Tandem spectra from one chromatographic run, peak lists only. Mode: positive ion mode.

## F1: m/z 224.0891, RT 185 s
mz,intensity
103.035,3
128.054,5
129.044,5
134.066,3
150.035,6
152.051,20
153.051,10
154.050,3
169.067,4
170.059,13
171.064,10
174.834,3
179.063,100
180.064,44
181.076,25
182.108,4
196.082,5
197.074,8
207.057,70
208.061,20

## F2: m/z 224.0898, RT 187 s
mz,intensity
128.055,3
152.051,7
153.048,4
170.060,3
171.056,4
179.062,100
180.065,19
181.078,7
196.087,4
197.074,10
207.058,44
208.061,9

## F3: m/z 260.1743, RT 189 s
mz,intensity
130.066,12
146.066,9
147.071,11
148.074,13
158.064,20
159.070,68
160.077,13
162.060,20
172.081,25
173.085,16
175.064,100
176.067,43
177.074,7
179.039,10
183.070,7
184.077,14
185.093,10
186.097,27
187.093,12
188.072,61
193.095,9
207.967,9
212.115,18
242.151,10
243.159,10
258.174,10

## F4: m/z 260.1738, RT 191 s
mz,intensity
103.055,7
116.051,5
130.088,7
133.053,6
146.062,12
147.070,27
155.081,4
158.059,16
159.069,61
159.800,6
160.058,7
162.055,20
170.096,5
172.077,15
175.065,100
176.075,10
184.080,28
186.091,34
188.071,13
189.083,17
197.102,5
198.095,11
201.113,4
226.115,5
229.048,6
242.160,14
258.151,15

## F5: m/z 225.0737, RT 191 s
mz,intensity
77.935,4
101.039,5
116.051,3
118.946,3
120.050,10
121.069,6
150.043,4
152.052,12
154.067,5
159.067,5
168.071,3
171.058,3
177.049,9
178.034,19
178.199,4
178.853,3
178.993,5
179.062,100
180.067,20
183.070,4
197.072,21
198.067,5
207.060,67
208.058,13
225.072,25

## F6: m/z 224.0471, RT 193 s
mz,intensity
116.973,2
120.045,5
121.054,2
130.045,6
135.086,3
150.090,2
150.965,2
152.054,3
153.047,8
170.063,5
171.056,5
172.095,3
178.034,28
179.062,100
180.063,19
182.079,4
197.074,12
198.078,2
207.060,31
208.062,5
222.031,2
224.049,2

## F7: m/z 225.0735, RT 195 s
mz,intensity
86.990,3
101.039,2
111.046,2
120.048,9
129.050,4
149.099,3
152.057,11
153.047,3
170.063,6
171.087,2
172.072,2
178.035,9
179.062,100
180.065,14
181.079,2
197.071,4
207.058,39
208.085,4

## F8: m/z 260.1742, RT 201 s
mz,intensity
130.030,4
144.053,11
146.064,34
147.069,44
157.073,5
159.071,53
160.072,6
161.102,8
162.055,14
171.065,4
172.077,30
172.956,13
173.085,7
174.063,5
174.952,5
175.065,100
176.069,23
184.069,9
185.076,5
186.089,34
187.100,12
188.071,21
189.080,15
190.122,5
200.107,5
208.142,6
242.146,5
258.154,13

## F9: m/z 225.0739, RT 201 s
mz,intensity
152.047,5
153.049,4
159.064,3
170.058,3
179.062,100
180.064,23
181.070,3
183.208,3
184.080,3
197.070,8
207.058,56
208.058,7

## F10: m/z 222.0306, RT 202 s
mz,intensity
105.037,6
128.053,6
130.044,5
132.043,7
136.088,7
145.080,8
149.021,6
152.050,7
164.106,7
170.067,4
171.043,6
176.022,14
178.059,6
179.063,100
180.081,5
181.066,6
197.065,10
204.008,12
204.097,4
207.057,34

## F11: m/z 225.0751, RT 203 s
mz,intensity
129.047,4
152.051,8
153.047,6
159.068,5
171.057,3
179.062,100
180.065,14
197.072,5
207.059,40
208.060,8

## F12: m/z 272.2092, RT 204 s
mz,intensity
107.092,13
149.115,19
155.073,16
158.067,26
159.071,100
160.065,19
172.083,31
173.091,30
184.081,92
185.079,40
186.096,47
189.068,34
196.082,19
199.101,17
200.110,18
235.013,16
270.188,39

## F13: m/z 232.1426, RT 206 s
mz,intensity
77.043,9
92.049,10
100.886,11
116.069,12
118.065,7
120.047,8
130.066,27
131.861,9
144.044,8
145.057,9
147.072,24
158.060,26
159.070,100
160.081,7
162.056,26
172.076,29
173.082,19
175.064,27
176.063,8
184.076,8
185.076,9
186.096,55
187.102,14
189.077,7
198.082,10
200.105,11
215.142,9
230.163,8

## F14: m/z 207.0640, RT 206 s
mz,intensity
119.050,15
139.108,14
140.057,14
146.033,11
152.051,22
153.056,9
163.136,11
170.063,13
171.053,22
179.064,100
180.060,45
190.031,12
193.042,11
197.070,9
198.078,13

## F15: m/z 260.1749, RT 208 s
mz,intensity
103.055,5
130.064,6
132.080,5
146.062,13
147.072,28
148.074,6
150.035,8
158.057,12
159.071,93
160.073,21
161.064,5
162.057,16
172.079,24
173.084,10
174.077,5
175.065,100
176.068,36
185.085,5
186.089,22
187.094,7
188.071,42
190.104,5
196.922,5
198.094,11
200.104,5
202.090,5
203.097,5
258.151,22

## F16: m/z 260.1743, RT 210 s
mz,intensity
103.052,4
116.058,4
130.066,3
131.057,8
136.073,4
144.041,4
146.062,20
147.073,14
158.060,8
159.070,58
160.068,5
162.056,25
170.096,5
172.079,19
174.051,5
175.065,100
176.071,28
184.079,4
186.090,37
187.093,10
188.072,31
189.078,11
199.111,3
200.114,4
201.058,4
214.122,9
232.125,4
258.156,17

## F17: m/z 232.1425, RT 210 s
mz,intensity
130.066,5
133.056,4
135.123,5
146.060,17
147.071,14
148.089,5
148.975,5
158.064,5
159.071,4
161.075,5
162.055,5
170.071,4
175.063,100
176.070,10
178.162,4
188.119,5
189.086,3
190.016,3
214.031,5
214.143,4
230.150,7

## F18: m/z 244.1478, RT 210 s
mz,intensity
89.041,16
143.075,16
145.057,20
147.067,20
153.071,19
156.083,18
157.104,13
157.944,14
158.060,34
159.070,100
161.073,17
167.075,21
168.082,14
172.074,29
175.065,16
176.075,16
183.065,15
184.081,56
185.084,12
186.086,38
187.058,18
189.139,19
197.087,15
198.094,16
216.088,14
217.092,15
226.115,13
242.161,16

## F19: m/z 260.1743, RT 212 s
mz,intensity
79.053,3
130.066,12
131.071,3
146.060,18
147.070,25
148.071,4
158.065,10
159.070,61
160.072,7
162.056,11
172.080,20
173.089,5
174.047,3
175.067,100
176.072,22
177.069,5
183.070,5
184.074,7
185.084,4
186.094,24
187.093,3
188.074,30
189.080,11
190.087,3
198.092,5
200.108,7
257.866,5
258.157,8

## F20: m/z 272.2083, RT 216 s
mz,intensity
132.000,8
145.095,7
146.064,6
155.081,8
157.088,10
158.064,7
159.070,42
160.078,12
162.055,5
172.079,55
173.083,17
174.986,5
175.066,6
182.097,5
184.077,53
185.082,88
186.078,9
188.071,11
198.094,18
199.099,7
256.129,5
270.187,100
270.284,7

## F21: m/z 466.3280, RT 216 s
mz,intensity
119.085,12
123.073,8
147.122,18
159.117,9
161.132,12
171.117,11
177.125,15
184.115,9
199.154,18
201.160,8
209.133,22
225.170,13
227.147,31
229.169,10
239.091,11
239.180,12
243.182,18
253.200,12
263.182,14
277.197,10
295.241,9
318.210,17
319.238,34
320.250,20
337.254,62
338.263,17
412.285,100
413.289,14

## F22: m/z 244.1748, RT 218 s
mz,intensity
95.985,4
104.044,5
116.058,4
120.054,3
146.060,9
147.060,5
158.062,14
159.072,49
160.066,9
172.078,22
173.081,11
174.061,7
175.068,19
184.074,11
185.088,4
186.087,9
188.071,3
194.009,5
198.101,5
242.155,10
244.171,100

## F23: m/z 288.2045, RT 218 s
mz,intensity
123.125,12
144.053,10
147.067,9
158.068,30
159.071,82
160.075,40
162.055,17
170.069,11
172.076,26
175.063,33
176.074,11
183.081,16
184.082,24
185.083,29
186.095,11
188.068,18
198.093,15
199.111,12
200.084,10
212.112,14
223.153,11
227.142,11
240.134,15
241.136,18
268.174,18
270.188,54
271.192,20
286.183,100

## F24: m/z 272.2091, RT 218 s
mz,intensity
66.043,10
78.923,11
81.072,11
105.038,12
118.072,9
130.066,9
147.075,16
158.104,9
159.072,83
160.073,25
168.077,15
171.070,9
172.078,80
172.951,9
173.084,20
175.066,18
183.070,12
184.079,88
185.085,48
186.088,47
187.064,12
188.080,10
198.096,8
233.127,12
247.993,11
253.179,9
269.049,12
270.185,100

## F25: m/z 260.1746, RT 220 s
mz,intensity
102.996,3
130.066,9
132.080,3
143.075,2
144.051,3
146.061,13
147.068,22
148.071,3
157.080,2
158.064,11
159.071,66
160.076,5
162.056,28
172.075,15
173.080,5
174.062,5
175.066,100
176.072,17
183.076,4
184.072,11
186.093,28
187.096,3
188.073,25
189.075,5
198.092,7
199.096,5
242.155,5
258.157,13

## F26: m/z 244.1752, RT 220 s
mz,intensity
116.051,7
130.066,5
133.049,4
144.988,4
146.060,5
147.067,6
158.064,10
159.071,100
160.072,12
162.059,4
168.082,5
172.077,35
173.084,14
175.066,11
182.088,4
184.078,29
185.082,8
186.076,7
188.071,7
199.093,5
200.115,5
203.088,8
242.160,25

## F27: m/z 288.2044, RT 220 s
mz,intensity
132.051,9
144.053,9
145.057,9
146.062,27
158.062,16
159.069,71
160.075,16
162.055,64
164.065,9
168.074,11
172.077,18
175.062,25
183.073,9
184.083,31
185.087,17
186.091,52
187.087,13
188.074,14
198.091,26
199.093,21
213.113,10
214.120,10
226.120,17
242.166,11
270.186,100
272.167,9
275.771,12
286.180,46

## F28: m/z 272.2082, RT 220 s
mz,intensity
131.079,8
144.083,9
146.064,6
148.066,7
156.087,6
159.071,100
160.077,34
161.075,7
168.083,33
172.077,41
173.086,12
175.067,15
178.051,9
184.077,80
184.167,6
185.083,30
186.092,37
188.062,8
189.077,18
198.087,14
214.125,6
229.172,5
230.187,7
270.189,91

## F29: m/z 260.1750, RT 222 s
mz,intensity
130.069,9
133.056,3
144.049,11
146.065,14
147.068,27
156.083,3
158.062,19
159.071,84
160.071,16
162.059,22
163.057,3
172.079,31
175.066,100
176.070,23
177.073,3
183.068,4
184.079,9
186.095,25
187.089,3
188.074,24
189.083,5
198.093,11
199.094,6
200.108,7
212.115,4
213.109,3
214.122,5
258.151,9

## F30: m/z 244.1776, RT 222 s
mz,intensity
121.968,5
130.081,4
139.093,6
146.064,4
158.064,19
159.071,100
160.074,19
162.054,5
168.074,10
172.078,24
173.084,24
174.066,5
175.065,13
176.075,6
177.023,4
184.080,13
185.085,35
186.088,5
198.099,7
200.074,5
212.059,6
214.115,10
242.153,22

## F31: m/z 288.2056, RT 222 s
mz,intensity
144.045,16
146.064,17
147.069,17
158.061,15
158.930,10
159.071,88
160.074,65
162.058,33
172.080,31
174.054,10
174.952,14
175.066,45
183.073,18
184.077,48
185.087,28
186.090,24
187.067,11
198.097,38
199.098,22
202.090,12
212.110,14
215.106,12
226.129,10
268.181,10
270.186,72
271.191,29
272.182,16
286.183,100

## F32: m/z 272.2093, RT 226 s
mz,intensity
102.093,6
130.070,4
144.076,7
145.054,6
154.059,4
158.069,8
159.070,85
160.075,18
161.091,4
168.082,18
169.097,7
172.078,55
173.083,9
174.066,6
175.063,16
177.040,7
183.061,6
184.079,59
185.082,57
186.090,29
188.097,7
189.072,5
198.097,22
202.090,4
206.069,7
225.932,4
228.129,6
270.186,100

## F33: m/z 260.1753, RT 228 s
mz,intensity
116.047,2
120.049,3
130.068,5
144.049,3
146.061,9
147.071,14
148.073,3
158.064,15
159.071,100
160.076,11
162.059,33
163.063,3
172.078,30
173.084,6
174.055,2
175.066,64
176.070,13
184.077,3
186.095,44
187.097,10
188.072,18
189.077,4
198.093,6
199.093,4
200.106,6
214.122,6
242.159,2
258.159,8

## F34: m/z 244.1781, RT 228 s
mz,intensity
93.064,6
130.066,6
146.063,18
158.071,5
159.071,100
160.076,16
162.064,11
168.079,13
169.100,5
170.057,6
172.077,39
173.086,5
175.065,26
176.067,9
181.092,4
183.077,12
184.076,16
185.082,13
186.091,9
187.093,4
188.075,6
200.071,5
214.086,2
242.151,18

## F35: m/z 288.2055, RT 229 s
mz,intensity
146.063,9
148.074,3
156.083,4
158.059,4
159.071,64
160.077,14
162.059,5
172.077,15
173.077,3
174.058,3
175.066,13
176.069,4
183.072,4
184.074,15
185.081,9
186.071,3
187.099,3
188.074,7
198.092,19
199.095,3
212.114,7
216.107,6
226.131,4
254.164,4
270.186,100
271.192,25
272.195,5
286.182,25

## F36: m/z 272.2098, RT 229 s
mz,intensity
145.057,4
146.068,7
147.071,6
157.824,5
158.069,4
159.071,96
160.073,19
161.075,3
162.060,3
167.068,3
172.080,41
173.080,11
175.066,10
184.077,70
185.084,35
186.091,17
187.096,4
189.078,6
198.087,6
199.093,16
200.120,3
201.109,4
216.098,4
223.096,4
224.126,4
237.949,4
239.062,5
270.188,100

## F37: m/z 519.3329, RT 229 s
mz,intensity
160.074,3
162.051,5
163.055,4
186.092,6
219.097,3
226.134,3
227.055,3
242.146,3
250.183,3
253.139,3
258.152,12
260.168,100
261.166,26
262.179,2
284.186,3
294.179,3
296.205,4
302.181,3
385.718,3
516.338,2

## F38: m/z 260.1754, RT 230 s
mz,intensity
116.054,3
130.065,5
144.048,4
146.062,9
147.070,15
158.062,18
159.070,100
160.075,13
162.058,30
163.059,4
172.078,31
173.083,8
175.065,67
176.070,15
177.071,3
183.072,5
184.079,8
185.084,5
186.093,54
187.095,6
188.074,18
189.079,5
198.094,10
199.097,2
200.106,6
214.122,5
242.152,4
258.154,11

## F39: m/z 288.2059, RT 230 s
mz,intensity
132.051,5
133.992,4
144.045,4
146.064,5
158.062,10
159.072,52
160.071,19
162.055,18
163.061,5
172.077,14
174.061,11
175.065,26
176.072,5
183.071,11
184.077,40
185.079,9
186.064,9
188.071,11
189.086,5
196.074,4
198.093,28
202.086,6
212.110,4
226.113,5
259.147,4
270.186,100
271.194,23
286.185,43

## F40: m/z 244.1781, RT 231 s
mz,intensity
98.000,5
130.074,8
131.041,5
146.065,6
147.067,20
158.067,10
159.071,100
160.074,16
172.078,41
173.084,10
175.064,40
176.067,10
177.049,4
183.070,5
184.078,29
185.087,21
186.074,7
188.062,13
190.192,4
198.087,3
240.977,5
242.157,26

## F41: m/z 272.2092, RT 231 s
mz,intensity
81.072,3
121.048,3
140.979,3
146.057,5
156.051,3
157.064,4
159.070,82
160.072,10
161.091,3
168.082,6
172.079,70
173.086,7
175.070,12
177.041,3
177.975,4
183.073,3
184.079,43
185.084,29
186.088,15
187.087,5
188.076,4
198.095,4
200.111,3
201.095,4
213.082,3
214.087,3
250.005,4
270.187,100

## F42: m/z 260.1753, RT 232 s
mz,intensity
130.068,6
133.057,3
144.048,4
146.063,16
147.070,20
158.062,20
159.071,82
160.075,21
162.059,25
163.059,4
172.078,27
173.086,10
174.060,6
175.066,100
176.070,18
183.072,16
184.078,27
185.083,7
186.093,35
187.098,5
188.074,23
189.080,6
198.093,25
199.098,8
200.106,5
212.112,4
214.126,4
258.155,27

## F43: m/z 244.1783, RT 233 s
mz,intensity
118.072,4
119.085,4
120.047,6
130.052,4
145.061,5
147.075,5
158.064,7
159.071,100
160.075,44
162.064,7
168.074,5
172.077,32
173.085,21
175.068,29
184.077,32
185.084,31
186.063,17
187.059,5
188.071,6
208.032,5
212.115,3
235.292,4
242.157,46

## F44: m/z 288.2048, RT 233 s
mz,intensity
119.071,7
145.049,12
146.060,11
158.063,19
159.070,100
160.073,25
162.058,25
163.096,7
172.079,24
173.086,20
174.056,21
175.067,44
176.073,18
184.079,53
185.081,21
186.087,9
188.073,38
189.079,17
198.095,44
199.098,7
200.104,13
210.096,7
212.106,10
226.126,13
240.140,10
270.187,13
283.767,8
286.184,94

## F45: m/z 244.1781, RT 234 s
mz,intensity
120.045,5
130.069,4
143.091,3
144.061,3
146.059,3
157.088,4
158.062,4
159.071,100
160.073,28
162.047,3
167.076,2
168.084,16
169.089,4
172.076,49
173.084,11
174.085,3
175.059,4
184.077,68
185.084,36
186.087,15
187.055,2
188.078,5
213.091,2
213.976,2
242.156,62

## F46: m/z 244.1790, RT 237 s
mz,intensity
120.047,3
130.067,5
158.061,7
159.071,100
160.074,19
172.078,39
173.082,9
184.075,3
185.083,2
186.061,6

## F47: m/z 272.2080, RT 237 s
mz,intensity
131.076,5
144.052,4
145.057,3
146.064,3
147.072,6
158.059,3
159.070,100
160.073,18
162.059,4
163.055,4
168.082,15
170.090,3
172.078,60
173.084,21
175.067,12
183.072,6
184.078,69
185.085,33
186.092,26
187.097,8
191.981,4
198.092,18
199.100,8
212.105,5
214.125,3
228.151,3
240.147,3
270.189,98

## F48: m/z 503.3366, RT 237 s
mz,intensity
97.062,4
153.132,15
168.115,4
196.056,5
212.124,4
214.078,5
230.032,5
244.172,100
245.174,14
258.142,5
260.169,29
290.180,4
407.060,5
450.143,5

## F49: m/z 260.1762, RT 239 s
mz,intensity
130.068,5
144.049,3
146.063,20
147.069,19
158.062,13
159.071,65
160.073,11
162.057,19
172.078,20
173.085,7
175.066,100
176.070,16
186.093,30
187.098,6
188.072,19
189.080,6
200.108,3
214.127,3
242.154,2
258.162,3

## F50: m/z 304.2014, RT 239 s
mz,intensity
130.066,6
132.044,4
146.062,6
158.059,7
159.070,18
160.073,5
162.060,8
172.080,6
173.082,3
174.054,4
175.066,6
176.073,7
179.039,3
183.067,6
184.077,9
185.076,4
188.075,7
198.095,18
199.093,5
200.092,2
212.111,3
240.144,3
244.173,3
286.183,100
287.188,20
288.192,4
302.180,3

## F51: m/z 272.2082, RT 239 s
mz,intensity
110.074,3
128.053,3
132.047,3
149.101,3
158.060,4
159.071,66
160.073,15
161.067,3
162.059,9
168.085,8
172.077,44
173.084,18
174.087,3
175.070,12
176.080,4
183.074,3
184.077,81
185.086,31
186.093,28
187.102,3
188.071,9
198.092,16
199.098,6
202.096,3
212.109,4
214.120,4
245.100,3
270.188,100

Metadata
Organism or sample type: Pseudomonas aeruginosa
Acquired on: microTOF LC
Preparation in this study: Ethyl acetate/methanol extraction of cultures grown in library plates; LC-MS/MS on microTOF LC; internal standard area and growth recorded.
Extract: ethyl acetate/methanol
Strain: PA14
Genotype: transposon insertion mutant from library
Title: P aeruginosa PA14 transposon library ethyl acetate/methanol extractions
